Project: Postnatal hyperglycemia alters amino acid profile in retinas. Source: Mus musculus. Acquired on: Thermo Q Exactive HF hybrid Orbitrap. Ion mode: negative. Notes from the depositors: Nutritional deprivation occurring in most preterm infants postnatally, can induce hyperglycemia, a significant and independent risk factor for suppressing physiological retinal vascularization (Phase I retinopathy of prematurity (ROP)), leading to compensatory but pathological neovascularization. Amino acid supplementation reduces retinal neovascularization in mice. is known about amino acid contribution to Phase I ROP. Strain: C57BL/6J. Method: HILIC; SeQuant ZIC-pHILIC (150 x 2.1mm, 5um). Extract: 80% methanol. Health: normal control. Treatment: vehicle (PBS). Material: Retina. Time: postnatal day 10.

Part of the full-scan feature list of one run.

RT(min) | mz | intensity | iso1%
9.58 | 351.1985 | 2.2e4 | -
9.58 | 138.0217 | 1.4e4 | -
9.58 | 347.0430 | 1.2e4 | 50
9.60 | 341.1712 | 1.0e5 | 18
9.60 | 135.0570 | 7.8e4 | -
9.62 | 135.0009 | 5.2e4 | -
9.62 | 326.0617 | 2.3e4 | -
9.62 | 304.0798 | 1.4e4 | -
9.64 | 309.0458 | 5.6e4 | 11
9.64 | 363.1533 | 5.2e4 | 17
9.64 | 345.1032 | 2.5e4 | -
9.64 | 159.0763 | 1.8e4 | -
9.64 | 332.1247 | 1.7e4 | -
9.64 | 373.1805 | 1.1e4 | -
9.66 | 91.0388 | 1.8e4 | -
9.66 | 144.0653 | 1.4e4 | -
9.66 | 152.9946 | 1.2e4 | -
9.66 | 524.2588 | 1.2e4 | -
9.68 | 133.0130 | 8.0e4 | -
9.68 | 146.0810 | 1.5e4 | -
9.71 | 160.0967 | 6.4e4 | -
9.71 | 145.0507 | 3.8e4 | -
9.71 | 132.0554 | 3.5e4 | -
9.71 | 136.0504 | 2.0e4 | -
9.71 | 186.0775 | 1.8e4 | -
9.71 | 144.0289 | 1.5e4 | -
9.71 | 204.0867 | 1.1e4 | -
9.71 | 272.0618 | 1.1e4 | -
9.73 | 73.0282 | 1.0e5 | -
9.73 | 109.0394 | 7.2e4 | -
9.73 | 185.0057 | 7.1e4 | -
9.73 | 262.1291 | 5.6e4 | -
9.73 | 225.0372 | 5.1e4 | 9
9.73 | 148.0616 | 4.1e4 | -
9.73 | 91.0288 | 3.6e4 | -
9.73 | 131.0351 | 3.0e4 | -
9.73 | 163.0614 | 3.0e4 | -
9.73 | 209.0657 | 2.3e4 | -
9.73 | 148.0504 | 2.2e4 | -
9.73 | 154.0610 | 2.1e4 | -
9.73 | 120.0554 | 2.1e4 | -
9.73 | 121.0507 | 2.0e4 | -
9.73 | 133.0507 | 1.9e4 | -
9.73 | 150.0660 | 1.9e4 | -
9.73 | 118.0497 | 1.8e4 | -
9.73 | 122.0347 | 1.8e4 | -
9.73 | 147.0664 | 1.5e4 | -
9.73 | 177.0771 | 1.5e4 | -
9.73 | 99.0439 | 1.4e4 | -
9.73 | 157.0509 | 1.4e4 | -
9.73 | 105.0445 | 1.4e4 | -
9.73 | 130.0398 | 1.4e4 | -
9.73 | 159.0663 | 1.4e4 | -
9.73 | 108.0190 | 1.3e4 | -
9.73 | 206.1024 | 1.3e4 | -
9.73 | 489.1676 | 1.2e4 | -
9.73 | 544.3086 | 1.2e4 | -
9.76 | 141.0157 | 1.1e5 | 4
9.76 | 158.0447 | 9.0e4 | -
9.76 | 211.0004 | 8.4e4 | 7
9.76 | 83.0126 | 2.9e4 | -
9.76 | 383.2031 | 2.6e4 | -
9.76 | 265.0300 | 1.9e4 | -
9.76 | 206.9877 | 1.6e4 | -
9.76 | 175.0237 | 1.5e4 | -
9.78 | 220.1182 | 4.9e4 | 11
9.78 | 224.9984 | 4.0e4 | -
9.78 | 158.1174 | 3.2e4 | -
9.78 | 341.0719 | 2.8e4 | -
9.78 | 347.0250 | 2.8e4 | -
9.78 | 437.0694 | 1.6e4 | -
9.78 | 97.0258 | 1.4e4 | -
9.78 | 144.1017 | 1.2e4 | -
9.80 | 191.0550 | 6.6e4 | 8
9.80 | 246.9805 | 3.9e4 | -
9.80 | 252.0653 | 3.7e4 | -
9.80 | 572.0799 | 2.6e4 | -
9.80 | 103.0024 | 2.5e4 | -
9.80 | 323.0614 | 1.7e4 | -
9.80 | 365.0356 | 1.5e4 | -
9.80 | 201.0871 | 1.4e4 | -
9.80 | 187.0600 | 1.4e4 | -
9.80 | 329.1084 | 1.2e4 | -
9.83 | 371.0826 | 1.5e4 | -
9.83 | 353.0721 | 1.4e4 | -
9.83 | 357.0670 | 1.1e4 | -
9.85 | 94.9958 | 4.0e4 | -
9.85 | 161.0443 | 3.1e4 | -
9.85 | 267.0247 | 2.1e4 | -
9.85 | 323.0786 | 1.5e4 | -
9.87 | 307.0665 | 1.0e5 | 13
9.87 | 383.1139 | 9.4e4 | 14
9.87 | 315.0928 | 6.6e4 | -
9.87 | 211.0385 | 3.1e4 | -
9.87 | 145.0606 | 1.9e4 | -
9.87 | 312.9525 | 1.4e4 | -
9.89 | 242.0510 | 4.6e4 | -
9.89 | 145.0506 | 2.0e4 | -
9.89 | 298.9130 | 1.2e4 | -
9.91 | 122.9663 | 5.6e4 | -
